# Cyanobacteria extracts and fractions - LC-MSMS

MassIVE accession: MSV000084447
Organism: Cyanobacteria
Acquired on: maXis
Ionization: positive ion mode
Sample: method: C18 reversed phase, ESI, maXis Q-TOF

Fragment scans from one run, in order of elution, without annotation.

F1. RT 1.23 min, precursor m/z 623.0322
331.944 / 10
393.963 / 20
413.971 / 13
415.966 / 11
455.983 / 19
475.989 / 21
477.985 / 33
540.004 / 90
558.014 / 30
623.032 / 100

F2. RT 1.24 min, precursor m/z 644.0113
326.211 / 8
582.013 / 6
602.021 / 35
622.033 / 14
644.011 / 100

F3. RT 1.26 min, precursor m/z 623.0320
393.963 / 19
413.970 / 12
415.967 / 12
455.983 / 15
475.989 / 20
477.986 / 32
540.004 / 85
541.006 / 11
558.015 / 29
623.031 / 100

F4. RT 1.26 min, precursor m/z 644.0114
413.086 / 5
540.018 / 7
602.023 / 39
622.034 / 10
644.013 / 100

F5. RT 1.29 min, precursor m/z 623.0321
393.964 / 20
413.970 / 12
415.966 / 11
455.983 / 16
475.990 / 20
477.984 / 34
540.004 / 83
541.007 / 10
558.015 / 28
623.032 / 100

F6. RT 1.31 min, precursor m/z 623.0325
331.943 / 10
393.963 / 20
413.971 / 13
415.966 / 10
455.982 / 17
475.990 / 20
477.985 / 34
540.004 / 86
558.014 / 30
623.032 / 100

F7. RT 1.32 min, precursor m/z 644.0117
220.926 / 5
325.202 / 7
414.955 / 5
539.993 / 6
576.830 / 6
602.021 / 34
622.024 / 14
644.013 / 100

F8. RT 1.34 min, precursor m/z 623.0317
331.943 / 12
393.963 / 19
413.971 / 13
415.966 / 12
455.982 / 17
475.988 / 19
477.985 / 30
540.004 / 82
558.015 / 28
623.031 / 100

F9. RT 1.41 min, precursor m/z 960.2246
339.182 / 79
340.189 / 11
341.200 / 42
342.205 / 9
343.215 / 7
357.191 / 11
622.032 / 7
644.009 / 100
645.017 / 25
646.012 / 7

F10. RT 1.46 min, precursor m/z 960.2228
339.185 / 70
340.185 / 21
341.201 / 35
342.200 / 13
343.217 / 6
357.194 / 18
622.031 / 5
644.014 / 100
645.019 / 14

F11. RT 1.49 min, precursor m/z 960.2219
339.184 / 45
340.186 / 12
340.779 / 3
341.198 / 18
342.202 / 8
343.211 / 5
357.183 / 4
622.023 / 9
644.011 / 100
645.018 / 9

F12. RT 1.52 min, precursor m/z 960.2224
132.964 / 4
158.940 / 6
339.183 / 77
340.191 / 8
341.201 / 28
342.199 / 10
357.196 / 16
622.035 / 7
644.011 / 100
645.013 / 9

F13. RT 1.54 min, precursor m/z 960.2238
339.183 / 50
340.187 / 11
341.204 / 35
342.203 / 9
343.214 / 6
357.195 / 11
622.027 / 5
644.011 / 100
644.104 / 5
645.010 / 15

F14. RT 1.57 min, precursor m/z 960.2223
339.186 / 65
340.189 / 28
341.196 / 40
357.197 / 19
622.023 / 10
644.011 / 100
645.016 / 25
646.014 / 7
667.676 / 4
767.056 / 4

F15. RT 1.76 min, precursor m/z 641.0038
158.944 / 17
327.221 / 21
386.406 / 15
510.803 / 22
540.006 / 16
582.020 / 19
602.025 / 100
603.015 / 19
622.021 / 45

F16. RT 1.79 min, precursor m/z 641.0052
243.100 / 24
325.199 / 22
540.006 / 29
582.786 / 24
602.023 / 100
603.024 / 26
622.042 / 33

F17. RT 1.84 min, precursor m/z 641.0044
325.206 / 18
326.210 / 17
540.008 / 21
593.275 / 17
602.021 / 100
622.038 / 20

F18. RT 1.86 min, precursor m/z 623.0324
393.964 / 18
413.968 / 11
415.966 / 12
455.983 / 19
475.990 / 20
477.985 / 35
540.004 / 88
541.006 / 11
558.015 / 32
623.032 / 100

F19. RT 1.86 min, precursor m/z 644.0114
328.850 / 6
602.023 / 21
610.073 / 5
622.027 / 13
644.008 / 100

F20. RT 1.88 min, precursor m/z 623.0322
331.943 / 9
393.963 / 17
413.972 / 12
415.965 / 10
455.983 / 16
475.990 / 19
477.985 / 30
540.004 / 81
558.015 / 29
623.032 / 100

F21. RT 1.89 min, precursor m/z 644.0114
477.991 / 5
510.833 / 5
540.014 / 5
542.006 / 7
602.023 / 23
622.027 / 7
644.013 / 100

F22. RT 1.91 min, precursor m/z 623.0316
331.943 / 10
393.963 / 18
413.971 / 12
455.983 / 14
475.989 / 18
477.985 / 28
540.004 / 85
541.004 / 11
558.015 / 26
623.032 / 100

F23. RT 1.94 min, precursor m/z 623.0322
393.964 / 18
413.969 / 11
415.966 / 12
455.982 / 16
475.990 / 16
477.985 / 31
540.004 / 81
541.007 / 9
558.015 / 27
623.032 / 100

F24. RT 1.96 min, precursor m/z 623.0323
331.943 / 10
393.963 / 18
413.970 / 12
415.968 / 11
455.982 / 16
475.990 / 15
477.985 / 33
540.004 / 80
558.016 / 25
623.032 / 100

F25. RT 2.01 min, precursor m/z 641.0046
325.203 / 21
544.885 / 14
602.022 / 100
641.004 / 18

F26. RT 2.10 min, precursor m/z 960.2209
225.033 / 4
339.183 / 54
340.189 / 16
341.199 / 29
342.203 / 5
357.190 / 9
358.194 / 5
622.020 / 6
644.012 / 100
645.019 / 13

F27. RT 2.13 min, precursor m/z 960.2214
221.063 / 5
339.184 / 48
340.187 / 19
341.197 / 27
342.198 / 6
357.191 / 10
519.229 / 5
644.011 / 100
645.009 / 19

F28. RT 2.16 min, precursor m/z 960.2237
226.934 / 12
339.184 / 58
340.190 / 16
341.200 / 31
342.203 / 6
343.220 / 10
357.198 / 8
643.951 / 6
644.010 / 100
645.014 / 16

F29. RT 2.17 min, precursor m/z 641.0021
341.201 / 11
426.871 / 10
522.894 / 11
523.930 / 11
536.103 / 16
539.780 / 10
540.000 / 31
602.022 / 100
604.042 / 15
622.064 / 12

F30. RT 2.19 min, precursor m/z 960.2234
339.182 / 56
340.187 / 19
341.198 / 26
342.204 / 5
342.754 / 3
357.195 / 7
358.201 / 5
644.010 / 100
645.017 / 13

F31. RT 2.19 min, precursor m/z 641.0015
232.913 / 12
288.904 / 14
325.205 / 19
327.216 / 11
520.005 / 12
602.021 / 100
622.035 / 13
623.021 / 12

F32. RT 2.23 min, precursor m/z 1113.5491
150.069 / 18
382.186 / 21
383.189 / 8
386.200 / 100
387.202 / 19
400.200 / 15
513.287 / 53
514.290 / 19
1015.573 / 10
1016.579 / 7

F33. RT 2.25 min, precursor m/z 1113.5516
150.069 / 16
295.152 / 12
382.190 / 36
383.193 / 10
386.200 / 100
387.206 / 20
400.198 / 16
513.287 / 53
514.290 / 11
644.007 / 9

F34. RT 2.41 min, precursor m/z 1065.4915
150.067 / 19
181.112 / 12
209.110 / 33
317.159 / 13
386.200 / 100
387.203 / 31
469.239 / 12
483.239 / 24
985.531 / 41
986.538 / 27

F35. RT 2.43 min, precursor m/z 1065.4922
150.068 / 29
181.113 / 16
209.112 / 35
295.151 / 10
317.163 / 15
386.199 / 100
387.204 / 28
483.242 / 26
985.528 / 52
986.541 / 32

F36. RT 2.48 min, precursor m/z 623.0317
331.944 / 8
393.964 / 17
413.970 / 12
415.966 / 11
455.981 / 15
475.989 / 17
477.985 / 29
540.003 / 84
558.014 / 27
623.032 / 100

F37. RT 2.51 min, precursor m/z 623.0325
331.944 / 10
393.964 / 18
413.970 / 11
455.983 / 14
475.989 / 17
477.985 / 31
540.004 / 84
541.007 / 10
558.015 / 25
623.032 / 100

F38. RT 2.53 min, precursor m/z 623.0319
331.943 / 10
393.963 / 21
413.971 / 12
415.965 / 11
455.983 / 16
475.988 / 20
477.985 / 31
540.004 / 87
558.015 / 30
623.032 / 100

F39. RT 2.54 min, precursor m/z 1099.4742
150.069 / 12
215.101 / 16
243.097 / 34
420.185 / 100
421.188 / 27
483.240 / 32
503.226 / 11
1019.517 / 49
1020.520 / 27
1021.524 / 11

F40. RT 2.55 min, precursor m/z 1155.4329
1031.448 / 3
1032.445 / 2
1043.476 / 2
1059.523 / 3
1075.470 / 2
1112.411 / 2
1137.412 / 3
1138.415 / 1
1152.499 / 1
1155.432 / 100

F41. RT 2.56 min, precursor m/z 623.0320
393.963 / 18
413.970 / 12
415.966 / 11
455.982 / 16
475.989 / 18
477.985 / 30
540.004 / 86
541.005 / 10
558.015 / 24
623.032 / 100

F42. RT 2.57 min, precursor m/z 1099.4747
150.069 / 17
215.099 / 20
216.106 / 22
243.098 / 45
420.187 / 100
421.185 / 20
483.243 / 30
1019.516 / 43
1020.516 / 28
1021.527 / 12

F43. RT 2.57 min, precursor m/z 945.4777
243.101 / 30
243.118 / 35
268.116 / 82
308.149 / 45
326.141 / 32
409.201 / 100
410.205 / 28
420.185 / 57
503.227 / 35
828.393 / 28

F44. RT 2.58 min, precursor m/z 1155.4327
622.030 / 5
894.061 / 4
1031.434 / 6
1033.431 / 4
1059.505 / 7
1126.858 / 4
1155.437 / 100

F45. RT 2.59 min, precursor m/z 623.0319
331.943 / 10
393.963 / 19
413.971 / 12
415.965 / 13
455.983 / 16
475.990 / 18
477.984 / 32
540.004 / 78
558.015 / 26
623.032 / 100

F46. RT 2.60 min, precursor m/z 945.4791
243.098 / 31
243.121 / 47
268.117 / 97
308.150 / 28
326.142 / 25
391.192 / 34
409.203 / 100
410.203 / 28
420.185 / 62
828.405 / 24

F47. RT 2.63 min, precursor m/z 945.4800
150.070 / 32
167.061 / 20
243.119 / 43
268.115 / 62
269.119 / 18
308.115 / 21
308.148 / 22
409.202 / 95
420.184 / 100
421.192 / 29

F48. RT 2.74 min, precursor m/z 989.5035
168.083 / 23
243.097 / 23
269.135 / 35
308.117 / 17
352.179 / 31
417.203 / 28
420.186 / 53
435.218 / 100
436.219 / 39
872.421 / 22

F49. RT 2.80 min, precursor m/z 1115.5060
243.097 / 39
368.175 / 77
386.184 / 54
420.185 / 100
421.188 / 27
499.273 / 98
500.276 / 29
733.399 / 25
1035.548 / 48
1036.547 / 33

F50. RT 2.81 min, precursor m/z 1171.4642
1029.470 / 2
1047.483 / 4
1048.502 / 2
1049.509 / 2
1057.515 / 2
1073.507 / 3
1076.546 / 3
1092.545 / 2
1169.505 / 2
1171.463 / 100

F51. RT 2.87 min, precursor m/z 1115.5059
243.099 / 40
368.173 / 52
386.184 / 49
420.186 / 100
421.187 / 35
499.273 / 91
500.273 / 26
834.442 / 45
1035.547 / 63
1036.550 / 42

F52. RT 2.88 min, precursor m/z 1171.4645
1047.478 / 5
1048.485 / 4
1075.474 / 4
1075.532 / 4
1093.485 / 6
1094.485 / 3
1095.464 / 3
1168.480 / 3
1169.472 / 3
1171.466 / 100

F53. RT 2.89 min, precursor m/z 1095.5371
209.111 / 22
382.189 / 75
386.200 / 96
387.202 / 25
400.202 / 47
513.288 / 100
514.291 / 28
699.412 / 27
1015.580 / 73
1016.578 / 41

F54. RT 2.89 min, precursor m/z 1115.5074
243.097 / 37
368.176 / 52
386.189 / 36
420.186 / 100
499.273 / 70
834.452 / 29
1035.548 / 51
1036.551 / 24
1037.560 / 67
1038.565 / 25

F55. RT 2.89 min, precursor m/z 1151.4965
1027.512 / 2
1028.510 / 2
1037.572 / 2
1038.570 / 1
1039.530 / 1
1055.571 / 2
1056.564 / 1
1057.526 / 2
1075.541 / 3
1151.496 / 100

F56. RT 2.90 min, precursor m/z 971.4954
140.084 / 38
168.081 / 95
243.097 / 34
269.135 / 59
334.166 / 55
417.206 / 44
420.185 / 41
435.218 / 100
436.221 / 41
854.412 / 26

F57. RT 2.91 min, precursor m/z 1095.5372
209.111 / 28
382.190 / 85
386.200 / 100
387.204 / 23
400.200 / 46
513.289 / 87
514.292 / 23
699.409 / 23
1015.577 / 55
1016.582 / 32

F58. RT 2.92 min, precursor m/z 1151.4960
243.065 / 1
1027.505 / 3
1028.517 / 2
1037.569 / 1
1055.578 / 2
1056.573 / 1
1057.523 / 1
1075.540 / 1
1077.548 / 1
1151.496 / 100

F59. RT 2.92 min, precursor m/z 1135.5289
243.097 / 3
1037.558 / 45
1038.562 / 27
1039.571 / 10
1040.563 / 2
1055.571 / 100
1056.576 / 51
1057.577 / 18
1058.586 / 5
1135.520 / 3

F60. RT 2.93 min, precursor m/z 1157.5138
1039.536 / 8
1057.538 / 8
1076.552 / 6
1077.536 / 7
1078.553 / 6
1113.481 / 5
1153.501 / 21
1154.494 / 14
1155.509 / 12
1157.513 / 100

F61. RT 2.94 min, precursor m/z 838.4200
86.067 / 53
269.174 / 100
270.178 / 20
284.149 / 18
338.196 / 31
356.208 / 22
421.239 / 69
439.250 / 95
440.252 / 23
552.338 / 49

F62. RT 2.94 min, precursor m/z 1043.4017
243.101 / 31
268.115 / 46
326.156 / 21
391.190 / 18
409.201 / 100
410.205 / 25
427.213 / 14
498.100 / 19
500.096 / 22
926.319 / 17

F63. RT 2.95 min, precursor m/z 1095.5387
209.111 / 22
382.189 / 74
386.200 / 100
387.200 / 25
400.200 / 47
513.288 / 99
514.294 / 23
699.408 / 23
1015.580 / 59
1016.582 / 36

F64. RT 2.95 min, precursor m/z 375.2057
112.963 / 4
148.986 / 4
171.058 / 4
184.919 / 4
355.174 / 4
357.197 / 4
373.190 / 13
375.206 / 100

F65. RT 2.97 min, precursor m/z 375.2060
95.058 / 12
130.977 / 10
131.060 / 5
148.991 / 5
269.901 / 6
294.891 / 8
330.907 / 6
355.175 / 6
373.197 / 6
375.207 / 100

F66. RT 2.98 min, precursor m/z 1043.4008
243.100 / 20
243.118 / 28
268.115 / 50
326.159 / 14
391.188 / 16
409.200 / 100
410.202 / 23
498.098 / 30
500.095 / 30
924.317 / 15

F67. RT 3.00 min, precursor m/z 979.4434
167.061 / 15
243.115 / 46
268.114 / 63
308.149 / 16
391.189 / 18
409.201 / 100
410.203 / 18
454.148 / 33
537.187 / 18
862.365 / 15

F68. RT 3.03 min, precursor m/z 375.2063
121.078 / 5
143.061 / 4
145.083 / 3
148.991 / 4
159.095 / 3
207.033 / 3
331.034 / 3
357.197 / 6
373.190 / 12
375.207 / 100

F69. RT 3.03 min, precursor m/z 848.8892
86.067 / 6
269.178 / 4
338.200 / 6
439.252 / 9
622.025 / 4
772.361 / 5
810.882 / 4
839.878 / 9
840.383 / 5
848.890 / 100

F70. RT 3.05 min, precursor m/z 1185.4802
1043.487 / 2
1061.499 / 3
1062.512 / 2
1071.550 / 2
1073.546 / 1
1089.557 / 2
1090.553 / 2
1091.521 / 2
1106.545 / 2
1185.481 / 100

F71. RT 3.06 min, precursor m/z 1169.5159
352.179 / 3
436.232 / 3
1071.542 / 59
1072.551 / 39
1073.554 / 22
1074.547 / 4
1089.558 / 100
1090.559 / 62
1091.565 / 26
1092.577 / 4

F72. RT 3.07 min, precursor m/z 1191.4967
644.015 / 5
1029.507 / 5
1035.327 / 6
1067.551 / 5
1091.519 / 7
1094.500 / 7
1187.490 / 46
1188.480 / 22
1189.478 / 16
1191.496 / 100

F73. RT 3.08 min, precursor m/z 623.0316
331.942 / 12
393.964 / 19
415.965 / 14
455.982 / 17
475.989 / 18
477.985 / 32
540.004 / 89
541.007 / 12
558.015 / 28
623.032 / 100

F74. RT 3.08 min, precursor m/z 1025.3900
142.063 / 19
243.117 / 40
268.115 / 72
308.150 / 25
326.140 / 18
391.191 / 20
409.201 / 100
410.205 / 23
498.099 / 26
500.098 / 26

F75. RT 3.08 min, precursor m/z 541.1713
227.986 / 100
229.984 / 87
280.100 / 34
354.130 / 48
386.031 / 51
388.030 / 46
515.189 / 52
531.164 / 45
532.166 / 50
541.170 / 46

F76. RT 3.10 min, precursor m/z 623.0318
331.943 / 11
393.963 / 19
413.969 / 13
455.982 / 17
475.990 / 20
477.984 / 32
540.005 / 82
541.008 / 10
558.016 / 27
623.032 / 100

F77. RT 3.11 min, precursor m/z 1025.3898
142.063 / 17
243.117 / 51
268.115 / 70
308.149 / 33
326.141 / 23
391.190 / 22
409.201 / 100
410.204 / 20
498.098 / 28
500.097 / 30

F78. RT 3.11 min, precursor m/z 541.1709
227.985 / 100
229.984 / 87
280.100 / 44
354.131 / 54
386.031 / 59
388.030 / 62
515.190 / 54
531.164 / 31
532.166 / 78
541.169 / 51

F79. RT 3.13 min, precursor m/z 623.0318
331.943 / 10
393.963 / 17
413.971 / 10
415.965 / 12
455.982 / 16
475.989 / 17
477.985 / 33
540.004 / 84
558.016 / 27
623.032 / 100

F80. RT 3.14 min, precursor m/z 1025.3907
142.062 / 19
243.118 / 56
268.117 / 74
308.149 / 27
326.142 / 19
391.192 / 23
409.201 / 100
410.205 / 21
498.100 / 31
500.099 / 28

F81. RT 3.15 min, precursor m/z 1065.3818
391.198 / 8
409.206 / 8
435.213 / 8
453.234 / 8
1045.377 / 26
1046.379 / 12
1047.380 / 21
1048.386 / 10
1063.386 / 98
1065.383 / 100

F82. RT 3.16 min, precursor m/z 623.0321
331.944 / 11
393.963 / 17
413.970 / 12
415.965 / 10
455.983 / 18
475.989 / 18
477.985 / 33
540.004 / 79
558.014 / 26
623.032 / 100

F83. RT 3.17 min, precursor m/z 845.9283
86.067 / 47
159.070 / 52
269.173 / 100
338.197 / 41
356.211 / 27
421.239 / 55
439.248 / 69
440.250 / 26
552.337 / 53
570.344 / 26

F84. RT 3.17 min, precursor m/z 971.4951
150.069 / 11
168.081 / 51
243.100 / 12
251.125 / 100
252.127 / 18
352.179 / 40
417.207 / 51
418.210 / 19
420.183 / 31
854.401 / 17

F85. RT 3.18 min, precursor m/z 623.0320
393.963 / 19
413.970 / 13
415.966 / 13
455.980 / 17
475.989 / 17
477.985 / 31
540.004 / 83
541.006 / 9
558.014 / 28
623.032 / 100

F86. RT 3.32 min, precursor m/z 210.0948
84.930 / 7
94.013 / 14
105.042 / 8
109.038 / 42
121.039 / 30
133.040 / 34
133.063 / 8
137.035 / 100
149.061 / 41
164.086 / 51

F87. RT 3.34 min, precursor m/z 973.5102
243.097 / 31
268.116 / 47
271.154 / 36
326.157 / 31
336.180 / 30
420.184 / 58
437.232 / 100
438.239 / 40
503.226 / 28
856.426 / 34

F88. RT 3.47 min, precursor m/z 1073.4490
215.102 / 15
308.147 / 48
326.160 / 100
327.165 / 24
344.171 / 25
439.248 / 53
440.256 / 18
457.260 / 23
498.098 / 16
500.094 / 24

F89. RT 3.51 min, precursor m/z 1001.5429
168.081 / 37
308.145 / 14
334.164 / 100
335.171 / 19
352.177 / 68
353.177 / 17
420.183 / 17
465.266 / 89
466.270 / 13
884.457 / 27

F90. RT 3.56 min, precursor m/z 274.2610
70.032 / 2
84.930 / 3
88.046 / 13
99.959 / 5
102.063 / 6
106.060 / 17
212.218 / 3
230.230 / 3
256.250 / 18
274.261 / 100

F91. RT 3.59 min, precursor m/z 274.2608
88.046 / 6
91.025 / 3
106.058 / 11
137.036 / 17
152.925 / 3
158.905 / 3
229.977 / 3
256.249 / 19
257.254 / 3
274.261 / 100

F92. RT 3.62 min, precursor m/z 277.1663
81.039 / 9
84.929 / 11
105.043 / 15
109.039 / 18
119.059 / 8
133.077 / 11
137.036 / 100
257.252 / 8
274.261 / 11
275.262 / 28

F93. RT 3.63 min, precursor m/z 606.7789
150.068 / 89
308.117 / 47
455.680 / 35
505.222 / 63
505.719 / 35
514.221 / 100
514.725 / 88
515.223 / 28
597.773 / 30
606.777 / 56

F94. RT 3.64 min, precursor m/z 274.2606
84.928 / 5
88.046 / 7
99.958 / 6
102.063 / 6
105.041 / 3
106.059 / 7
228.949 / 3
230.234 / 3
256.250 / 14
274.261 / 100

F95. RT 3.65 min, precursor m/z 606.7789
150.069 / 100
308.117 / 47
455.684 / 37
505.217 / 66
505.720 / 49
514.224 / 97
514.723 / 58
597.773 / 24
598.274 / 24
606.779 / 86

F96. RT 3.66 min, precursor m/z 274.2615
84.930 / 2
88.046 / 5
91.026 / 2
99.957 / 3
106.060 / 9
117.971 / 3
158.904 / 3
230.231 / 5
256.250 / 21
274.261 / 100

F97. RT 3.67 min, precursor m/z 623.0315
331.944 / 11
393.964 / 20
413.970 / 13
415.966 / 12
455.983 / 17
475.990 / 18
477.985 / 33
540.004 / 81
558.014 / 27
623.032 / 100

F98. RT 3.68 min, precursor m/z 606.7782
150.069 / 91
308.117 / 53
456.183 / 34
505.217 / 72
505.718 / 56
514.224 / 100
514.724 / 76
597.774 / 38
598.273 / 34
606.778 / 68

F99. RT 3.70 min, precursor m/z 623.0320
393.963 / 18
413.970 / 12
415.966 / 9
455.983 / 18
475.989 / 20
477.986 / 32
540.004 / 85
541.006 / 9
558.015 / 27
623.032 / 100

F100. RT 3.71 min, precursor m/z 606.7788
150.069 / 100
308.117 / 54
455.682 / 36
456.182 / 30
505.218 / 85
505.718 / 57
514.224 / 98
514.724 / 49
597.771 / 43
606.780 / 59
